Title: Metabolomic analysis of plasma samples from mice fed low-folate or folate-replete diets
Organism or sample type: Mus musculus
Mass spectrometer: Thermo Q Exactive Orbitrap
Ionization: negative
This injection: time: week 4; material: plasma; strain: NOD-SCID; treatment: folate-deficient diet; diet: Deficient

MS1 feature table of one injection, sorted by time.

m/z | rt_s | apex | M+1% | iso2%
139.045 | 606 | 1.1e5 | - | -
199.016 | 606 | 1.0e5 | - | -
218.068 | 606 | 9.6e4 | - | -
174.997 | 606 | 5.5e4 | - | -
78.959 | 606 | 4.1e4 | - | -
194.005 | 606 | 3.6e4 | - | -
287.051 | 606 | 3.4e4 | - | -
243.063 | 606 | 3.4e4 | - | -
154.013 | 608 | 1.7e5 | - | -
383.974 | 608 | 6.9e4 | 34 | -
264.988 | 608 | 4.3e4 | - | -
479.158 | 608 | 4.2e4 | - | -
239.141 | 609 | 1.0e5 | - | -
331.037 | 609 | 8.5e4 | - | -
296.764 | 609 | 4.6e4 | - | -
292.768 | 609 | 4.3e4 | - | -
335.063 | 609 | 3.9e4 | - | -
177.021 | 609 | 3.2e4 | - | -
326.962 | 610 | 2.8e5 | - | -
248.984 | 610 | 2.1e5 | - | -
156.031 | 610 | 1.3e5 | - | -
404.939 | 610 | 7.1e4 | - | -
624.149 | 610 | 6.1e4 | - | -
74.025 | 610 | 5.6e4 | - | -
202.036 | 610 | 4.9e4 | - | -
218.014 | 610 | 3.8e4 | - | -
168.837 | 610 | 3.8e4 | - | -
382.095 | 610 | 3.8e4 | - | -
286.094 | 610 | 3.7e4 | - | -
386.929 | 610 | 3.5e4 | - | -
343.021 | 610 | 3.4e4 | - | -
96.978 | 611 | 1.9e5 | - | -
229.012 | 611 | 1.4e5 | - | -
212.963 | 611 | 1.4e5 | - | -
254.035 | 611 | 1.3e5 | - | -
241.095 | 611 | 9.0e4 | - | -
290.100 | 611 | 3.5e4 | - | -
343.996 | 611 | 3.4e4 | - | -
334.948 | 611 | 3.4e4 | - | -
172.831 | 611 | 3.3e4 | - | -
274.981 | 611 | 3.1e4 | - | -
192.989 | 612 | 1.4e5 | - | -
240.001 | 612 | 3.5e4 | - | -
268.087 | 613 | 2.0e5 | 18 | -
216.811 | 613 | 3.8e4 | - | -
73.030 | 615 | 2.6e5 | - | -
277.057 | 615 | 8.2e4 | - | -
288.910 | 615 | 6.3e4 | - | -
316.982 | 615 | 6.2e4 | - | -
147.041 | 615 | 5.7e4 | - | -
218.812 | 615 | 4.6e4 | - | -
136.992 | 615 | 4.4e4 | - | -
209.935 | 615 | 4.0e4 | - | -
220.808 | 615 | 3.7e4 | - | -
441.962 | 616 | 5.2e4 | - | -
164.057 | 617 | 2.4e5 | - | -
286.913 | 617 | 1.5e5 | - | -
363.984 | 617 | 1.4e5 | - | -
94.982 | 617 | 7.7e4 | - | -
278.001 | 617 | 7.3e4 | - | -
648.203 | 617 | 5.4e4 | - | -
411.091 | 617 | 5.0e4 | - | -
367.991 | 617 | 3.7e4 | - | -
287.912 | 617 | 3.3e4 | - | -
190.018 | 618 | 3.2e5 | - | -
256.094 | 618 | 9.7e4 | - | -
318.069 | 618 | 9.0e4 | - | -
234.922 | 618 | 8.7e4 | - | -
134.050 | 618 | 4.6e4 | - | -
296.087 | 619 | 3.2e5 | 13 | -
166.015 | 619 | 1.5e5 | - | -
155.947 | 619 | 1.5e5 | 16 | -
78.959 | 619 | 1.0e5 | - | -
194.026 | 619 | 8.7e4 | - | -
313.932 | 619 | 3.9e4 | - | -
377.205 | 619 | 3.6e4 | - | -
210.029 | 621 | 2.6e5 | - | -
203.068 | 621 | 2.6e5 | 8 | -
232.011 | 621 | 1.5e5 | - | -
115.044 | 621 | 1.4e5 | - | -
357.105 | 621 | 9.2e4 | - | -
192.019 | 621 | 4.3e4 | - | -
319.028 | 621 | 3.3e4 | - | -
253.033 | 621 | 3.2e4 | - | -
185.057 | 622 | 2.0e5 | 10 | -
122.025 | 622 | 9.2e4 | - | -
141.067 | 622 | 5.5e4 | - | -
243.099 | 622 | 5.3e4 | - | -
467.142 | 622 | 5.0e4 | - | -
303.132 | 623 | 4.7e5 | 10 | -
133.015 | 623 | 9.5e4 | - | -
225.050 | 623 | 7.9e4 | - | -
103.004 | 623 | 5.3e4 | - | -
157.015 | 623 | 4.6e4 | - | -
193.036 | 624 | 2.6e5 | - | -
251.004 | 624 | 1.1e5 | - | -
172.954 | 624 | 4.1e4 | - | -
296.039 | 624 | 3.8e4 | - | -
278.999 | 624 | 3.5e4 | - | -
327.986 | 624 | 3.4e4 | - | -
222.008 | 625 | 1.7e5 | - | -
156.944 | 625 | 1.3e5 | - | -
328.982 | 625 | 8.6e4 | - | -
188.940 | 625 | 7.5e4 | - | -
325.114 | 625 | 5.5e4 | - | -
197.959 | 625 | 5.2e4 | - | -
398.974 | 625 | 3.4e4 | - | -
244.906 | 625 | 3.4e4 | - | -
250.008 | 625 | 3.3e4 | - | -
233.925 | 627 | 1.3e5 | - | -
258.039 | 627 | 7.3e4 | - | -
336.899 | 628 | 1.9e5 | 25 | -
122.968 | 628 | 9.6e4 | - | -
204.914 | 628 | 5.8e4 | - | -
259.921 | 628 | 4.9e4 | - | -
396.866 | 628 | 4.1e4 | - | -
328.926 | 628 | 3.8e4 | - | -
173.958 | 629 | 3.5e5 | 16 | -
292.892 | 629 | 2.3e5 | - | -
310.903 | 629 | 1.4e5 | 24 | -
130.023 | 629 | 1.1e5 | - | -
134.973 | 629 | 9.0e4 | - | -
358.881 | 629 | 8.1e4 | - | -
156.955 | 629 | 7.4e4 | - | -
180.959 | 629 | 5.7e4 | - | -
114.902 | 629 | 5.6e4 | - | -
293.892 | 629 | 5.4e4 | - | -
222.916 | 629 | 4.4e4 | - | -
370.870 | 629 | 4.1e4 | - | -
380.864 | 629 | 3.6e4 | - | -
206.950 | 629 | 3.4e4 | - | -
327.034 | 629 | 3.2e4 | - | -
205.833 | 630 | 3.2e5 | - | -
174.955 | 630 | 2.1e5 | - | -
198.955 | 630 | 1.9e5 | - | -
207.831 | 630 | 1.4e5 | - | -
194.940 | 630 | 1.3e5 | - | -
260.024 | 630 | 1.1e5 | - | -
335.903 | 630 | 6.1e4 | - | -
234.933 | 630 | 3.9e4 | - | -
203.835 | 631 | 3.0e5 | - | -
390.982 | 631 | 2.7e5 | 19 | -
258.921 | 631 | 2.5e5 | - | -
90.972 | 631 | 1.0e5 | - | -
228.932 | 631 | 9.2e4 | - | -
206.047 | 631 | 6.5e4 | - | -
152.981 | 631 | 5.8e4 | - | -
406.903 | 631 | 5.8e4 | - | -
188.987 | 631 | 5.0e4 | - | -
140.966 | 631 | 4.2e4 | - | -
294.889 | 631 | 3.2e4 | - | -
442.963 | 632 | 1.9e5 | 17 | -
162.961 | 632 | 1.2e5 | - | -
298.914 | 632 | 9.2e4 | - | -
257.925 | 632 | 7.0e4 | - | -
468.960 | 632 | 5.9e4 | - | -
140.978 | 632 | 5.2e4 | - | -
320.896 | 632 | 5.2e4 | - | -
364.986 | 632 | 5.1e4 | - | -
134.961 | 632 | 4.9e4 | - | -
74.994 | 632 | 4.9e4 | - | -
408.993 | 632 | 4.8e4 | - | -
520.941 | 632 | 4.6e4 | - | -
460.974 | 632 | 4.4e4 | - | -
338.896 | 632 | 3.3e4 | - | -
209.031 | 634 | 3.8e5 | 6 | -
111.009 | 634 | 3.0e5 | 7 | -
253.051 | 634 | 2.2e5 | 12 | 24
231.051 | 634 | 8.8e4 | - | -
389.986 | 634 | 8.2e4 | - | -
284.975 | 634 | 8.1e4 | - | -
294.766 | 634 | 6.9e4 | - | -
294.994 | 634 | 6.8e4 | - | -
280.904 | 634 | 6.7e4 | - | -
275.032 | 634 | 4.2e4 | - | -
130.999 | 634 | 3.6e4 | - | -
99.009 | 635 | 2.2e5 | - | -
83.014 | 635 | 8.8e4 | - | -
313.005 | 635 | 4.4e4 | - | -
282.108 | 636 | 1.8e5 | - | -
276.932 | 636 | 9.1e4 | - | -
307.152 | 636 | 7.5e4 | - | -
116.960 | 636 | 4.2e4 | - | -
300.992 | 636 | 4.1e4 | - | -
304.090 | 636 | 3.9e4 | - | -
233.078 | 637 | 2.8e5 | 11 | -
260.999 | 637 | 2.6e5 | - | -
120.013 | 637 | 1.1e5 | - | -
265.006 | 637 | 1.0e5 | - | -
245.020 | 637 | 3.3e4 | - | -
243.024 | 638 | 3.9e5 | - | -
140.012 | 640 | 3.3e5 | - | -
396.958 | 640 | 7.9e4 | - | -
220.937 | 640 | 4.9e4 | - | -
343.981 | 640 | 4.5e4 | - | -
217.990 | 640 | 3.9e4 | - | -
151.985 | 640 | 3.7e4 | - | -
344.977 | 641 | 2.0e5 | 15 | -
247.031 | 641 | 1.0e5 | - | -
206.989 | 641 | 9.4e4 | - | -
78.959 | 641 | 7.3e4 | - | -
326.966 | 641 | 4.7e4 | - | -
266.999 | 641 | 3.9e4 | - | -
308.016 | 641 | 3.3e4 | - | -
166.997 | 642 | 2.8e5 | - | -
296.123 | 642 | 1.2e5 | - | -
105.038 | 642 | 7.6e4 | - | -
313.019 | 642 | 4.7e4 | - | -
182.971 | 642 | 4.2e4 | - | -
150.031 | 643 | 2.0e5 | - | -
422.954 | 643 | 4.8e4 | - | -
264.974 | 644 | 6.9e4 | - | -
260.089 | 645 | 1.6e5 | - | -
196.929 | 645 | 8.3e4 | - | -
372.972 | 645 | 7.9e4 | - | -
323.063 | 645 | 5.3e4 | - | -
259.971 | 645 | 4.3e4 | - | -
217.120 | 645 | 3.8e4 | - | -
176.943 | 645 | 3.7e4 | - | -
312.892 | 647 | 3.0e5 | 19 | -
239.035 | 647 | 1.4e5 | - | -
284.948 | 647 | 1.2e5 | - | -
330.903 | 647 | 1.1e5 | - | -
201.052 | 647 | 1.0e5 | - | -
338.888 | 647 | 8.5e4 | - | -
372.119 | 647 | 6.8e4 | - | -
235.914 | 647 | 6.4e4 | - | -
158.944 | 647 | 5.0e4 | - | -
152.928 | 647 | 4.7e4 | - | -
219.063 | 647 | 4.5e4 | - | -
336.995 | 647 | 4.4e4 | - | -
167.998 | 647 | 4.2e4 | - | -
356.899 | 647 | 3.4e4 | - | -
252.925 | 648 | 3.9e5 | - | -
229.012 | 648 | 1.8e5 | - | -
374.848 | 648 | 1.5e5 | - | -
335.063 | 648 | 9.0e4 | - | -
294.881 | 648 | 7.7e4 | - | -
220.900 | 648 | 6.9e4 | - | -
390.869 | 648 | 6.1e4 | - | -
294.907 | 648 | 4.4e4 | - | -
380.870 | 648 | 3.6e4 | - | -
279.073 | 648 | 3.5e4 | - | -
253.925 | 648 | 3.5e4 | - | -
325.079 | 648 | 3.3e4 | - | -
261.029 | 649 | 9.6e4 | - | -
330.954 | 649 | 9.5e4 | - | -
392.859 | 649 | 8.1e4 | - | -
298.025 | 649 | 7.9e4 | - | -
288.997 | 649 | 7.6e4 | - | -
237.903 | 649 | 6.5e4 | - | -
376.837 | 649 | 6.1e4 | - | -
238.900 | 649 | 5.0e4 | - | -
326.990 | 649 | 3.9e4 | - | -
238.911 | 649 | 3.8e4 | - | -
366.975 | 649 | 3.6e4 | - | -
214.884 | 649 | 3.2e4 | - | -
135.030 | 650 | 3.9e5 | - | -
296.870 | 650 | 2.0e5 | - | -
139.007 | 650 | 1.9e5 | - | -
259.013 | 650 | 8.4e4 | - | -
256.911 | 650 | 7.4e4 | - | -
428.858 | 650 | 6.3e4 | - | -
296.896 | 650 | 5.5e4 | - | -
355.089 | 650 | 4.4e4 | - | -
454.814 | 650 | 4.4e4 | - | -
436.804 | 650 | 4.0e4 | - | -
316.035 | 650 | 3.5e4 | - | -
394.848 | 651 | 3.5e5 | - | -
198.918 | 651 | 3.5e5 | - | -
333.060 | 651 | 2.3e5 | - | -
454.840 | 651 | 1.8e5 | - | -
103.004 | 651 | 1.7e5 | - | -
357.000 | 651 | 6.3e4 | - | -
438.855 | 651 | 5.2e4 | - | -
654.766 | 651 | 5.1e4 | - | -
550.779 | 651 | 3.8e4 | - | -
307.008 | 651 | 3.7e4 | - | -
193.036 | 653 | 3.3e5 | 8 | -
98.974 | 653 | 1.1e5 | - | -
255.913 | 653 | 9.3e4 | - | -
510.861 | 653 | 8.4e4 | - | -
178.941 | 653 | 7.2e4 | - | -
360.877 | 653 | 6.7e4 | - | -
518.821 | 653 | 5.4e4 | - | -
652.759 | 653 | 5.4e4 | - | -
432.858 | 653 | 4.9e4 | - | -
572.792 | 653 | 4.1e4 | - | -
352.891 | 653 | 3.6e4 | - | -
135.030 | 654 | 4.2e5 | - | -
259.023 | 654 | 2.8e5 | - | -
534.805 | 654 | 2.4e5 | - | -
474.814 | 654 | 2.1e5 | 15 | -
163.025 | 654 | 1.5e5 | - | -
390.901 | 654 | 1.2e5 | - | -
610.804 | 654 | 9.7e4 | - | -
316.870 | 654 | 8.0e4 | - | -
196.895 | 654 | 7.3e4 | - | -
752.746 | 654 | 3.6e4 | - | -
115.004 | 655 | 3.8e5 | - | -
196.951 | 655 | 1.0e5 | - | -
232.903 | 655 | 8.0e4 | - | -
406.035 | 655 | 7.0e4 | - | -
554.781 | 655 | 7.0e4 | - | -
452.802 | 655 | 4.9e4 | - | -
256.918 | 655 | 4.1e4 | - | -
395.847 | 655 | 3.9e4 | - | -
334.064 | 655 | 3.7e4 | - | -
598.788 | 655 | 3.6e4 | - | -
548.815 | 655 | 3.6e4 | - | -
134.018 | 656 | 3.2e5 | - | -
412.871 | 656 | 1.5e5 | - | -
632.785 | 656 | 6.4e4 | - | -
398.887 | 656 | 6.2e4 | - | -
277.034 | 656 | 6.0e4 | - | -
504.012 | 656 | 5.2e4 | - | -
525.994 | 656 | 5.0e4 | - | -
176.944 | 656 | 4.9e4 | - | -
538.819 | 656 | 4.3e4 | - | -
674.742 | 656 | 4.2e4 | - | -
269.213 | 656 | 4.1e4 | - | -
728.799 | 656 | 3.1e4 | - | -
76.970 | 657 | 4.6e5 | - | -
436.829 | 657 | 2.5e5 | - | -
221.061 | 657 | 1.8e5 | - | -
105.019 | 657 | 1.5e5 | - | -
532.844 | 657 | 1.2e5 | - | -
168.991 | 657 | 1.1e5 | - | -
458.854 | 657 | 9.3e4 | - | -
467.092 | 657 | 7.4e4 | - | -
652.803 | 657 | 4.9e4 | - | -
197.013 | 657 | 4.2e4 | - | -
576.763 | 657 | 4.0e4 | - | -
121.030 | 658 | 3.0e5 | - | -
238.978 | 658 | 2.4e5 | - | -
434.866 | 658 | 1.9e5 | - | -
330.880 | 658 | 9.2e4 | - | -
378.888 | 658 | 7.6e4 | - | -
237.981 | 658 | 6.6e4 | - | -
630.821 | 658 | 6.0e4 | - | -
133.020 | 660 | 1.8e5 | - | -
132.973 | 660 | 5.4e4 | - | -
221.948 | 660 | 4.1e4 | - | -
574.799 | 660 | 4.0e4 | - | -
264.161 | 661 | 8.1e4 | - | -
556.789 | 661 | 6.3e4 | - | -
496.795 | 661 | 5.6e4 | - | -
71.014 | 662 | 2.0e5 | - | -
254.937 | 662 | 1.1e5 | - | -
275.022 | 662 | 8.8e4 | - | -
252.974 | 662 | 6.4e4 | - | -
189.005 | 662 | 5.8e4 | - | -
316.955 | 663 | 1.6e5 | - | -
272.948 | 663 | 7.1e4 | - | -
130.051 | 663 | 4.3e4 | - | -
236.874 | 663 | 3.5e4 | - | -
230.992 | 663 | 3.4e4 | - | -
235.992 | 664 | 9.2e4 | - | -
476.822 | 664 | 7.9e4 | - | -
216.917 | 664 | 5.2e4 | - | -
352.862 | 664 | 4.6e4 | - | -
450.840 | 664 | 4.0e4 | - | -
72.993 | 664 | 4.0e4 | - | -
332.892 | 664 | 4.0e4 | - | -
554.826 | 664 | 3.8e4 | - | -
552.804 | 664 | 3.7e4 | - | -
401.070 | 664 | 3.5e4 | - | -
699.501 | 664 | 3.4e4 | - | -
236.989 | 665 | 3.5e5 | - | -
314.966 | 665 | 2.6e5 | 10 | -
308.058 | 665 | 2.5e5 | - | -
356.863 | 665 | 2.1e5 | - | -
424.050 | 665 | 1.0e5 | - | -
200.944 | 665 | 6.6e4 | - | -
340.877 | 665 | 5.8e4 | - | -
289.034 | 665 | 5.0e4 | - | -
318.878 | 665 | 4.6e4 | - | -
132.975 | 665 | 4.5e4 | - | -
315.959 | 665 | 4.3e4 | - | -
428.018 | 665 | 4.2e4 | - | -
105.936 | 667 | 2.5e5 | - | -
118.952 | 667 | 1.3e5 | - | -
392.944 | 667 | 7.2e4 | - | -
313.970 | 667 | 5.1e4 | - | -
540.803 | 667 | 4.3e4 | - | -
315.880 | 668 | 7.3e4 | - | -
416.830 | 668 | 4.9e4 | - | -
220.900 | 669 | 7.7e4 | - | -
280.910 | 669 | 7.6e4 | - | -
335.158 | 669 | 7.1e4 | - | -
94.984 | 669 | 3.3e4 | - | -
187.062 | 670 | 3.5e4 | - | -
297.870 | 670 | 3.3e4 | - | -
258.992 | 670 | 3.2e4 | - | -
336.888 | 671 | 2.0e5 | - | -
374.848 | 671 | 1.8e5 | - | -
358.888 | 671 | 1.1e5 | - | -
392.858 | 671 | 6.9e4 | - | -
316.878 | 671 | 6.7e4 | - | -
156.937 | 671 | 5.1e4 | - | -
